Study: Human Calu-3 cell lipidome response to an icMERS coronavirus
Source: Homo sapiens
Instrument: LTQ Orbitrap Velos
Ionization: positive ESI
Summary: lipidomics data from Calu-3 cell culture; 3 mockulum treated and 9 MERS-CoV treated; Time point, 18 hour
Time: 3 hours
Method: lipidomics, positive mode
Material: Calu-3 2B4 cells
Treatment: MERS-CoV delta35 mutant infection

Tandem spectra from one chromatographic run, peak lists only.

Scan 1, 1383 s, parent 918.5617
strong (>30%): 637.4809 638.4525 639.3566
medium (5-30%): 280.2453 281.2489
weak (<5%): 582.3438 583.3936 639.9807

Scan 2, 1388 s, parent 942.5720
strong (>30%): 581.2417 637.3038
medium (5-30%): 393.0856 525.1785
weak (<5%): 337.0236

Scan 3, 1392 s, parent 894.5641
strong (>30%): 526.1821 527.1849 581.2416 582.2448 583.2474
medium (5-30%): 256.2631 257.2663 337.0232 338.0266 393.0857 394.0892 395.0904 470.1203 493.1118 525.1787 638.3080 639.3090 659.2856

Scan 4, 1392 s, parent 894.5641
strong (>30%): 638.4697 639.3887
medium (5-30%): 637.5010
weak (<5%): 582.3597 583.3713 659.4024

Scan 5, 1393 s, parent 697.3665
strong (>30%): 581.2412 637.3032
medium (5-30%): 525.1808 577.5197 599.4987 659.2856
weak (<5%): 184.0721

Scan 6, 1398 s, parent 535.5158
strong (>30%): 268.2385 280.2468
medium (5-30%): 256.2389 263.2267 517.5396 519.2820
weak (<5%): 245.2482 475.4736 503.1185 518.4615

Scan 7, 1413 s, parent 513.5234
strong (>30%): 256.2632 257.2666 258.2698
weak (<5%): 182.9272 198.0219 245.9377 247.8588 250.8458 270.7700 322.0494 378.7109 430.7974 448.5496 454.0054 478.1579

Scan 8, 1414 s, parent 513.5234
strong (>30%): 256.2571 257.2422 258.2466
weak (<5%): 495.3934

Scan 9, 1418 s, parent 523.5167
strong (>30%): 104.1066 184.0729
medium (5-30%): 506.3590

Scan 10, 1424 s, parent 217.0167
strong (>30%): 155.0488 157.0456 173.0427 175.1180 199.1596
medium (5-30%): 114.1025 115.0016 119.0828 121.0619 133.1131 135.0679 147.1589 158.0251 159.1548 161.1024 175.9913 189.1376 198.1431

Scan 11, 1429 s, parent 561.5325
strong (>30%): 306.2717 543.4890
medium (5-30%): 256.2990 289.2763 352.3338 428.0941 433.7824 434.4367 461.3032 501.4278 503.3332 544.4494
weak (<5%): 210.2109 294.1438 443.4628 457.3847 525.4401 526.5154

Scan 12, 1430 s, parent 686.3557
strong (>30%): 669.5426
medium (5-30%): 184.1099 431.1524 546.3853 668.7859
weak (<5%): 299.3070 429.3059 459.4897 581.3943 601.5418 625.3654 651.6252 667.8464 675.0769

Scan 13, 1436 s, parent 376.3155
strong (>30%): 376.3183
medium (5-30%): 375.3225 376.2601
weak (<5%): 376.1323 376.1544 376.2008 376.4178 376.4416 376.4633

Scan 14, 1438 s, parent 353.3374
strong (>30%): 95.0201 109.0271 123.0130 137.0410 151.0572 165.1000 179.1015 191.1194 193.1356 317.3083 335.3234
medium (5-30%): 81.0990 97.0170 111.0241 125.0156 207.1649 233.2090 275.2290

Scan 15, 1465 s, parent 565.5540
strong (>30%): 282.2883 283.2725 284.2769
weak (<5%): 248.2236 265.2189 266.2171

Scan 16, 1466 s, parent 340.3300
strong (>30%): 267.3369 312.3706 322.2363 323.2508
medium (5-30%): 109.0379 185.8074 200.0308 239.1233 242.2061 256.1721 270.1084 280.1845 283.1375 284.1196 291.2254 298.2846 305.2069 309.3253

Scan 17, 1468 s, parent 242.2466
strong (>30%): 224.1487 225.2560
medium (5-30%): 88.0892 102.0859 116.1105 165.1516 168.1818 169.1305 172.2075 184.1608 186.1341 206.1562 207.1920
weak (<5%): 123.0648 154.1211 154.8520 199.2547 205.1964

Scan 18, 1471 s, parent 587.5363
strong (>30%): 282.3511 306.2823 446.5452 569.4137
medium (5-30%): 271.2721 289.3346 370.2271 447.4214 487.4959 489.4292 499.4694 513.3096 527.4231 529.4180 543.5443 551.3629 552.3148 570.3997

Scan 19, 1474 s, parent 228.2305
strong (>30%): 192.1362 193.2041 210.1380 211.1556
medium (5-30%): 88.0911 102.0174 128.0669 143.1316 191.2346
weak (<5%): 130.1218 136.0956 141.9775 157.0893 168.0986 171.1168 172.0865 175.2053 186.0063

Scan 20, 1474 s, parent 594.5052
strong (>30%): 282.2785 344.1920 346.2074
medium (5-30%): 95.0851 234.0828 245.2258 248.0984 263.2363 265.2521 280.2630 313.2345 362.2030
weak (<5%): 109.1009 135.1165 149.1323 184.1693 198.1849 247.2414

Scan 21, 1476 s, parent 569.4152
strong (>30%): 288.2298 551.4233
medium (5-30%): 287.3152 428.1987 428.9123 495.3437 509.3593 525.4580 533.4238 550.7328 552.4119 560.6383
weak (<5%): 285.2641 286.2546 339.3512 383.2371 423.3684 451.3784

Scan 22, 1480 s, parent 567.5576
strong (>30%): 283.3185 284.3280 285.3241 495.5488 507.3396 549.3351
medium (5-30%): 282.2654 286.1134 321.1778 351.3397 457.1923 477.5238 493.4398 506.4509 523.1617 531.4160 550.5419 557.8361

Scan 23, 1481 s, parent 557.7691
strong (>30%): 497.4703 539.3991 540.4393
medium (5-30%): 277.2624 311.2648 343.2111 416.6611 417.4811 427.2660 460.4214 469.4388 483.3370 496.5817 498.5226 499.4760 515.4090 522.6459 541.5469

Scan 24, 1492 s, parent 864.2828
strong (>30%): 583.2556 679.6522 846.6679
medium (5-30%): 184.0262 540.8373 582.3926 677.9503 678.7069 761.5674 766.6879 776.8229 790.8725 808.6263 813.4434 818.5995 837.2563 845.6771 847.5895

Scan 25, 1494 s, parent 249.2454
strong (>30%): 122.0849 135.0429 136.0486 137.0506 150.0828 151.1072 164.0827 165.0937 178.1223 192.2096 193.1662
medium (5-30%): 96.0717 121.1254 149.1262 152.1227 163.0713 166.1879 179.1443

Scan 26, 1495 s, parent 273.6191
strong (>30%): 213.2220 255.2639 256.2755
medium (5-30%): 147.1952 173.1768 179.1277 186.1565 191.1187 196.1114 214.1971 217.2199 227.2354 231.2567 233.2375 237.1933 245.2640 246.2785 257.1734

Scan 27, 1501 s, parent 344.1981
strong (>30%): 245.2598 263.2983 280.2743 326.2717 327.2849
medium (5-30%): 106.1247 123.0478 204.0741 217.1271 218.2247 234.0520 258.1003 270.1890 283.3470 284.2139 301.1252 316.2726 342.3055

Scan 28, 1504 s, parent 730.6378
strong (>30%): 449.3004 632.7103 633.6512 695.5882 712.5936 713.4955
medium (5-30%): 448.4509 475.2639 545.4782 589.6131 643.5883 645.2499 646.3516 657.4744 659.6497 671.5859 687.2360 703.0101

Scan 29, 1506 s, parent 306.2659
strong (>30%): 306.2664
weak (<5%): 107.0669 164.1669 241.9865 277.1358

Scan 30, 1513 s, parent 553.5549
strong (>30%): 270.2578 271.2699 282.2643 283.2746 284.2665
medium (5-30%): 272.2703
weak (<5%): 248.2520 266.2827 267.1985 535.4280

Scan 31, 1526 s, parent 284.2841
strong (>30%): 248.2640 266.2633
medium (5-30%): 249.2550 267.2530
weak (<5%): 97.0724 114.0666 136.0826 150.0812 157.1642 164.1291 171.1563 178.1213 185.1597 192.1718 199.1799 213.1963 227.2093 265.3105

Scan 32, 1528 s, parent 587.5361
strong (>30%): 531.2631
medium (5-30%): 103.9869 276.2686 282.2776 481.7784 502.3297

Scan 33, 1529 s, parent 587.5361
strong (>30%): 306.2263 446.8571 531.3266 569.4434 570.3553
medium (5-30%): 282.3534 441.0767 452.6964 489.4005 499.5488 513.4167 527.4395 528.4768 530.4504 532.3251 552.3630 572.4085 579.1939

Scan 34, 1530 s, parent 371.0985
strong (>30%): 195.0359 266.9987 285.0094 355.0693
medium (5-30%): 106.0860 116.9680 149.0447 281.0509 299.0602 310.3102 335.2013
weak (<5%): 268.9489 268.9786 339.0380 353.2117

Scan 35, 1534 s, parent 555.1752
strong (>30%): 414.2910 537.4495
medium (5-30%): 271.2834 283.3497 414.8970 423.3489 481.2015 494.5213 495.2750 496.4421 497.4152 509.3107 519.6152 520.5197 536.5837 538.4413 547.0143
weak (<5%): 437.3703

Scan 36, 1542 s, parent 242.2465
strong (>30%): 206.1732 224.2014 225.1536
medium (5-30%): 95.0937 102.1085 116.1201 130.0612 140.1467 141.1266 142.0981 149.0525 165.2132 168.0381 182.1959 183.1315 189.1386 207.1841 234.0716

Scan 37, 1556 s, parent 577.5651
strong (>30%): 296.2585 559.4710
medium (5-30%): 265.2038 282.2141 308.3416 517.5295 518.3745 560.4773 569.0865
weak (<5%): 239.2639 270.2339 279.3022 295.1324 492.1758 493.1084 515.5054 519.4020 542.5972

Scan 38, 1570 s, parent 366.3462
strong (>30%): 348.3243 349.3525
medium (5-30%): 123.0994 254.0896 265.1861 268.3262 279.2264 282.2668 306.2046 307.2094 308.1586 322.8149 331.3372 338.3748
weak (<5%): 109.0759 252.2129 278.2337 309.2123

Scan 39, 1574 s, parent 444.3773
strong (>30%): 311.2558 426.3217 427.3781 444.3804
medium (5-30%): 176.8605 304.3236 325.3570 347.3898 358.4189 359.1772 365.4303 370.2098 371.2104 384.1770 386.4334 400.3881 409.2921 428.1906

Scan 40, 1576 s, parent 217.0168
strong (>30%): 155.0193 157.0016 173.0762 175.1988 199.1046
medium (5-30%): 111.0650 114.1388 115.0471 121.0740 122.0002 129.0354 133.1382 147.0772 158.0278 161.1464 176.0632
weak (<5%): 107.0843 160.0652

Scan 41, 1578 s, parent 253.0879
strong (>30%): 194.9853 210.9694 235.1396
medium (5-30%): 59.0034 138.1024 151.0586 168.9354 192.9546 196.1258 207.1562 217.1041 218.2189 225.1595 236.1335
weak (<5%): 95.0596 123.0736 137.0580 178.2015

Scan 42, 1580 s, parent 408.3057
strong (>30%): 221.1143 249.1074 250.1004 266.1173 362.2788
medium (5-30%): 220.1043 222.1120 248.0599 267.1132 294.1902 334.2941 348.2700 390.3483 391.2840 406.2977
weak (<5%): 349.1878 363.2310 389.3441

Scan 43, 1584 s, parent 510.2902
strong (>30%): 104.1067 167.9796 449.2395 510.2922
medium (5-30%): 184.0731
weak (<5%): 124.9997 467.2494

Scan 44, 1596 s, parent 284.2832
strong (>30%): 248.2612 266.2870 267.2668
medium (5-30%): 249.2311
weak (<5%): 128.0442 143.0751 150.0876 151.1563 156.1141 164.1279 171.1141 178.1431 185.1423 192.1611 199.1788 213.2011 227.2365 247.2792

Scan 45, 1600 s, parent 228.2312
strong (>30%): 175.0987 193.1523 211.1461
medium (5-30%): 210.1840
weak (<5%): 95.1229 97.0479 109.0719 129.0600 151.0968

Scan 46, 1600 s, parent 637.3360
strong (>30%): 353.1874 581.2886 637.3421
medium (5-30%): 165.0311 241.0626 297.1248 393.0863 525.1638 525.2274 581.2153
weak (<5%): 229.0990 239.0831 337.0240 469.1142

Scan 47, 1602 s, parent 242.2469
strong (>30%): 88.0871 224.2198 225.2055
medium (5-30%): 102.0896 109.1495 116.0662 123.0138 158.1958 182.1752 183.1614 184.0916 189.2327 196.2221 199.0084 200.1288 207.1481
weak (<5%): 99.9559 120.9575

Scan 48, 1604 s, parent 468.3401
strong (>30%): 294.3152 295.3186 296.3217 314.3321 450.3242 468.3340
medium (5-30%): 312.3256 313.3292 393.2955 394.2975 449.3212
weak (<5%): 164.9211 392.2932

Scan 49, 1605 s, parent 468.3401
strong (>30%): 450.4082
medium (5-30%): 314.3622 425.3119 449.4386
weak (<5%): 312.3780 448.3983 451.5325

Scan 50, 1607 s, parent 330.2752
strong (>30%): 330.2789
medium (5-30%): 270.2589 287.2387 311.3419 312.3019 313.2320
weak (<5%): 130.0266 207.1241 218.1266 234.2055 253.0488 254.1421 255.1967 256.0947 269.2822 271.2238 272.2507 273.1678

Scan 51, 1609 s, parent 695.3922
strong (>30%): 581.2770 637.3402
medium (5-30%): 353.1869 695.3871
weak (<5%): 91.0011 128.9541 251.7407 335.1257 502.4709 525.2114 567.0688

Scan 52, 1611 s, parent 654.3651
strong (>30%): 637.3467
medium (5-30%): 569.1492 593.3503 596.3519 636.6053
weak (<5%): 195.0136 298.2142 511.3513 553.0114 573.2905 594.5023 598.3798 599.2460 617.6358

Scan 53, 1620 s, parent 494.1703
strong (>30%): 475.3391 476.3778
medium (5-30%): 339.3586 340.3719 408.9401 421.3762 434.3804 435.3725 436.3489 451.4131 459.4694 477.4375
weak (<5%): 338.3862 404.4186 411.8845 420.4897 422.3467 437.3156

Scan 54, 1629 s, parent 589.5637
strong (>30%): 282.2968 308.2888 571.5860 589.5551
medium (5-30%): 273.2968 291.3513 505.2876 554.4619 572.6841 573.4908
weak (<5%): 247.2174 294.3072 309.2052 493.4502 504.4158 529.5062 532.4120 545.4501

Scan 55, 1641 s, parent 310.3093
strong (>30%): 170.0289 198.1377 240.2008 247.2055 254.2027 265.2288 275.3224 292.2178 293.2445
medium (5-30%): 128.0170 142.0331 156.0531 163.0683 184.1819 212.1630 226.1600 228.2540 268.2942

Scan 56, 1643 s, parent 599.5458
strong (>30%): 514.0652 515.2045 541.5286 557.2750 581.4384 582.4719 590.9556
medium (5-30%): 252.0377 311.2924 453.4156 537.5297 539.3745 542.2678 555.1321 556.2010 563.6336 583.5287 591.5945

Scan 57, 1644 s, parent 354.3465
strong (>30%): 103.0085 175.0915 336.3935 337.3707
medium (5-30%): 240.3053 267.1001 319.2961 326.3306
weak (<5%): 95.0614 109.0547 111.1332 151.0518 264.3036 269.0607 280.2310 285.0641 310.2142 312.3131

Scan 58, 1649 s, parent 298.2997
strong (>30%): 263.2308 281.2359
medium (5-30%): 262.2478 280.2683
weak (<5%): 143.0828 185.1858 213.1635 228.1797 242.1856 261.2295

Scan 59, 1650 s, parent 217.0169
strong (>30%): 155.0371 157.0656 173.0174 199.0861
medium (5-30%): 115.1031 129.0604 133.1434 158.0668 175.1019 176.0143 200.1939
weak (<5%): 111.1314 130.0776 135.0237 147.1429 149.1641 161.2119 194.0664

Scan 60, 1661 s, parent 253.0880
strong (>30%): 59.0682 192.9707 194.9537 210.9742 235.1359 236.2269
medium (5-30%): 111.0274 135.0307 138.1083 151.0910 169.0114 175.0007 178.0758 196.1849 197.0928 207.0635 217.2267 234.1908
